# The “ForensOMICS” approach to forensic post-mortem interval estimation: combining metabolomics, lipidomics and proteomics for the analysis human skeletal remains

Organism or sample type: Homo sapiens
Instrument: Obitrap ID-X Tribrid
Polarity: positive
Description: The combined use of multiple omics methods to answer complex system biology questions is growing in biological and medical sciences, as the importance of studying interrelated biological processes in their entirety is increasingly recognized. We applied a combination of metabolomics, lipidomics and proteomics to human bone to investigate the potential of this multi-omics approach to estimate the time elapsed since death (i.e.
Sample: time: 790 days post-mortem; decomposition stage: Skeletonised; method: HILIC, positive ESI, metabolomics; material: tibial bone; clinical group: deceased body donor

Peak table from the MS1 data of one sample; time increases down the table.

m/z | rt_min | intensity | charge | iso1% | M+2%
598.0839 | 5.97 | 1.1e5 | - | - | -
858.5995 | 5.97 | 1.1e5 | - | - | -
292.1259 | 5.97 | 1.0e5 | - | - | -
461.2112 | 5.97 | 1.0e5 | - | - | -
498.2661 | 5.97 | 1.0e5 | - | - | -
710.4468 | 5.97 | 9.7e4 | - | - | -
866.0958 | 5.97 | 9.1e4 | - | - | -
393.2092 | 5.97 | 9.0e4 | - | - | -
614.4811 | 5.97 | 8.8e4 | - | - | -
496.4202 | 5.97 | 8.6e4 | - | - | -
637.1130 | 5.97 | 8.4e4 | - | - | -
539.7171 | 5.97 | 7.7e4 | - | - | -
436.3986 | 5.97 | 7.3e4 | - | - | -
909.6191 | 5.97 | 6.4e4 | - | - | -
597.5115 | 5.97 | 6.2e4 | - | - | -
989.6759 | 5.97 | 6.0e4 | - | - | -
547.2494 | 5.97 | 5.8e4 | - | - | -
519.3746 | 5.97 | 5.4e4 | - | - | -
613.0936 | 5.97 | 5.3e4 | - | - | -
176.1023 | 6.00 | 7.5e4 | - | - | -
285.1548 | 6.01 | 5.2e4 | - | - | -
439.2292 | 6.02 | 1.3e5 | 1 | 27 | -
270.1439 | 6.02 | 9.6e4 | - | - | -
272.1232 | 6.03 | 3.3e5 | 1 | 13 | -
843.5807 | 6.03 | 1.4e5 | - | - | -
568.3988 | 6.03 | 1.3e5 | - | - | -
864.0353 | 6.03 | 1.2e5 | - | - | -
636.7785 | 6.03 | 9.7e4 | - | - | -
666.1296 | 6.03 | 8.6e4 | - | - | -
464.6330 | 6.03 | 7.9e4 | 3 | 60 | -
554.3919 | 6.03 | 6.8e4 | - | - | -
305.3023 | 6.03 | 6.7e4 | - | - | -
169.0966 | 6.03 | 6.5e4 | - | - | -
902.6260 | 6.03 | 6.5e4 | - | - | -
627.1005 | 6.03 | 6.0e4 | - | - | -
427.2292 | 6.03 | 5.2e4 | - | - | -
286.1865 | 6.04 | 7.3e4 | - | - | -
294.1051 | 6.05 | 1.4e5 | - | - | -
286.1389 | 6.05 | 1.3e5 | - | - | -
569.0676 | 6.05 | 5.6e4 | - | - | -
640.7369 | 6.05 | 5.0e4 | - | - | -
197.0914 | 6.06 | 1.6e5 | - | - | -
187.1257 | 6.06 | 6.4e4 | - | - | -
317.1807 | 6.06 | 6.0e4 | - | - | -
171.1122 | 6.06 | 5.5e4 | - | - | -
779.0465 | 6.06 | 5.3e4 | - | - | -
308.1207 | 6.06 | 5.0e4 | - | - | -
414.3206 | 6.06 | 5.0e4 | - | - | -
231.1695 | 6.09 | 9.8e4 | - | - | -
472.2509 | 6.09 | 5.7e4 | - | - | -
524.2814 | 6.10 | 5.8e4 | - | - | -
143.0810 | 6.12 | 5.6e4 | - | - | -
327.1652 | 6.12 | 5.3e4 | - | - | -
252.0947 | 6.13 | 1.2e5 | - | - | -
415.2909 | 6.14 | 6.7e4 | - | - | -
151.0860 | 6.15 | 2.2e5 | - | - | -
278.1102 | 6.16 | 2.8e5 | - | - | -
384.1874 | 6.16 | 2.2e5 | 1 | 17 | -
533.7166 | 6.16 | 2.2e5 | - | - | -
131.0940 | 6.16 | 1.9e5 | - | - | -
756.5328 | 6.16 | 1.8e5 | - | - | -
228.1699 | 6.16 | 1.5e5 | - | - | -
607.7626 | 6.16 | 1.2e5 | - | - | -
426.2341 | 6.16 | 8.3e4 | - | - | -
888.1079 | 6.16 | 7.7e4 | - | - | -
211.1070 | 6.16 | 6.8e4 | - | - | -
844.5845 | 6.16 | 6.5e4 | - | - | -
550.9183 | 6.16 | 6.5e4 | - | - | -
230.1128 | 6.16 | 6.1e4 | - | - | -
837.0886 | 6.16 | 6.0e4 | - | - | -
301.1496 | 6.16 | 5.5e4 | - | - | -
716.4363 | 6.16 | 5.2e4 | - | - | -
968.1623 | 6.16 | 5.1e4 | - | - | -
201.0975 | 6.16 | 5.0e4 | - | - | -
406.1690 | 6.17 | 6.0e4 | - | - | -
148.1075 | 6.18 | 5.8e4 | - | - | -
239.1018 | 6.19 | 2.4e5 | 1 | 12 | -
196.0686 | 6.19 | 8.3e4 | - | - | -
290.1159 | 6.20 | 5.9e4 | - | - | -
130.0914 | 6.20 | 5.9e4 | - | - | -
612.4247 | 6.20 | 5.1e4 | - | - | -
130.1016 | 6.22 | 1.4e5 | - | - | -
349.1827 | 6.22 | 7.6e4 | - | - | -
858.5993 | 6.23 | 9.3e4 | - | - | -
330.1649 | 6.23 | 8.8e4 | - | - | -
668.4801 | 6.25 | 2.2e5 | - | - | -
254.1127 | 6.25 | 2.1e5 | 1 | 15 | -
555.3519 | 6.25 | 1.8e5 | - | - | -
293.1211 | 6.25 | 1.8e5 | - | - | -
197.1390 | 6.25 | 1.8e5 | - | - | -
271.1392 | 6.25 | 1.7e5 | - | - | -
880.1115 | 6.25 | 1.5e5 | - | - | -
580.4282 | 6.25 | 1.4e5 | - | - | -
682.9966 | 6.25 | 1.4e5 | - | - | -
489.3129 | 6.25 | 1.4e5 | - | - | -
187.1547 | 6.25 | 1.4e5 | - | - | -
607.0933 | 6.25 | 1.4e5 | - | - | -
389.2569 | 6.25 | 1.3e5 | - | - | -
778.5451 | 6.25 | 1.2e5 | - | - | -
371.2271 | 6.25 | 1.1e5 | - | - | -
469.3597 | 6.25 | 9.9e4 | - | - | -
570.4560 | 6.25 | 9.9e4 | - | - | -
598.0836 | 6.25 | 9.2e4 | - | - | -
924.1369 | 6.25 | 9.1e4 | - | - | -
445.7889 | 6.25 | 8.5e4 | - | - | -
524.7072 | 6.25 | 8.0e4 | - | - | -
486.2005 | 6.25 | 7.3e4 | - | - | -
713.0082 | 6.25 | 6.2e4 | - | - | -
582.7040 | 6.25 | 5.9e4 | - | - | -
194.1281 | 6.25 | 5.6e4 | - | - | -
779.0469 | 6.25 | 5.1e4 | - | - | -
539.7164 | 6.25 | 5.0e4 | - | - | -
316.1968 | 6.25 | 5.0e4 | - | - | -
583.7425 | 6.25 | 4.9e4 | - | - | -
145.0966 | 6.31 | 2.7e5 | - | - | -
493.6490 | 6.31 | 2.6e5 | - | - | -
835.5835 | 6.31 | 2.4e5 | - | - | -
155.0534 | 6.31 | 2.0e5 | - | - | -
611.0512 | 6.31 | 1.9e5 | 1 | 17 | -
841.5201 | 6.31 | 1.7e5 | - | - | -
696.4351 | 6.31 | 1.7e5 | - | - | -
577.8666 | 6.31 | 1.6e5 | - | - | -
666.4198 | 6.31 | 1.6e5 | - | - | -
621.7682 | 6.31 | 1.5e5 | - | - | -
821.5676 | 6.31 | 1.5e5 | - | - | -
611.7197 | 6.31 | 1.2e5 | - | - | -
568.0283 | 6.31 | 1.1e5 | - | - | -
721.5046 | 6.31 | 1.0e5 | - | - | -
636.4436 | 6.31 | 1.0e5 | - | - | -
192.1376 | 6.31 | 9.9e4 | - | - | -
124.0864 | 6.31 | 8.4e4 | - | - | -
183.0870 | 6.31 | 7.4e4 | - | - | -
240.1797 | 6.31 | 6.8e4 | - | - | -
887.6068 | 6.31 | 6.6e4 | - | - | -
165.1016 | 6.31 | 6.6e4 | - | - | -
203.1384 | 6.31 | 6.4e4 | - | - | -
259.1756 | 6.31 | 6.3e4 | - | - | -
951.5859 | 6.31 | 6.3e4 | - | - | -
804.4863 | 6.31 | 6.2e4 | - | - | -
225.0862 | 6.31 | 5.7e4 | - | - | -
392.7480 | 6.31 | 5.7e4 | - | - | -
866.5967 | 6.31 | 5.6e4 | - | - | -
272.2071 | 6.31 | 5.5e4 | - | - | -
213.1339 | 6.31 | 5.2e4 | - | - | -
115.0861 | 6.31 | 5.2e4 | - | - | -
828.5140 | 6.31 | 5.1e4 | - | - | -
945.6486 | 6.31 | 4.9e4 | - | - | -
550.9191 | 6.31 | 4.9e4 | - | - | -
464.2983 | 6.32 | 9.8e4 | - | - | -
196.1437 | 6.32 | 5.2e4 | - | - | -
242.1126 | 6.34 | 7.7e4 | - | - | -
549.2650 | 6.37 | 2.1e5 | 1 | 29 | -
412.2182 | 6.38 | 1.3e5 | - | - | -
413.2139 | 6.38 | 5.6e4 | - | - | -
129.1017 | 6.41 | 8.3e4 | - | - | -
160.1074 | 6.42 | 1.1e5 | - | - | -
712.3276 | 6.45 | 1.1e5 | 1 | 35 | -
254.1125 | 6.45 | 6.6e4 | - | - | -
199.1182 | 6.47 | 1.2e5 | - | - | -
354.1764 | 6.47 | 9.5e4 | - | - | -
350.1426 | 6.47 | 9.1e4 | - | - | -
325.2223 | 6.47 | 5.0e4 | - | - | -
328.1604 | 6.48 | 1.6e5 | - | - | -
311.1338 | 6.48 | 1.2e5 | - | - | -
609.3857 | 6.48 | 8.4e4 | - | - | -
464.6326 | 6.48 | 6.5e4 | - | - | -
373.2188 | 6.48 | 6.1e4 | - | - | -
471.2548 | 6.48 | 5.7e4 | - | - | -
595.3183 | 6.48 | 5.5e4 | - | - | -
608.3834 | 6.52 | 3.0e5 | - | - | -
599.3780 | 6.52 | 2.7e5 | 2 | 79 | -
173.4594 | 6.52 | 2.6e5 | - | - | -
611.3856 | 6.52 | 2.2e5 | - | - | -
478.9736 | 6.52 | 2.2e5 | 3 | 71 | -
596.7104 | 6.52 | 2.1e5 | 3 | 70 | -
690.4933 | 6.52 | 2.1e5 | - | - | -
493.9833 | 6.52 | 2.1e5 | 3 | 51 | -
327.2002 | 6.52 | 2.1e5 | - | - | -
533.3389 | 6.52 | 2.0e5 | 2 | 96 | -
372.2583 | 6.52 | 1.9e5 | - | - | -
433.2826 | 6.52 | 1.8e5 | - | - | -
842.0225 | 6.52 | 1.8e5 | 2 | 52 | -
863.5340 | 6.52 | 1.7e5 | 2 | 116 | -
445.2870 | 6.52 | 1.7e5 | - | - | -
567.6937 | 6.52 | 1.6e5 | - | - | -
822.0693 | 6.52 | 1.6e5 | - | - | -
901.6221 | 6.52 | 1.6e5 | 2 | 67 | -
640.4019 | 6.52 | 1.6e5 | 3 | 117 | -
328.2318 | 6.52 | 1.5e5 | - | - | -
885.5471 | 6.52 | 1.5e5 | - | - | -
740.4615 | 6.52 | 1.4e5 | - | - | -
423.2742 | 6.52 | 1.4e5 | 2 | 60 | -
858.5990 | 6.52 | 1.4e5 | - | - | -
907.5591 | 6.52 | 1.2e5 | 2 | 92 | -
744.5801 | 6.52 | 1.2e5 | 1 | 33 | -
416.2843 | 6.52 | 1.1e5 | - | - | -
539.0478 | 6.52 | 1.1e5 | - | - | -
923.6367 | 6.52 | 1.1e5 | 2 | 95 | -
254.1600 | 6.52 | 1.1e5 | - | - | -
640.5338 | 6.52 | 1.1e5 | 1 | 32 | -
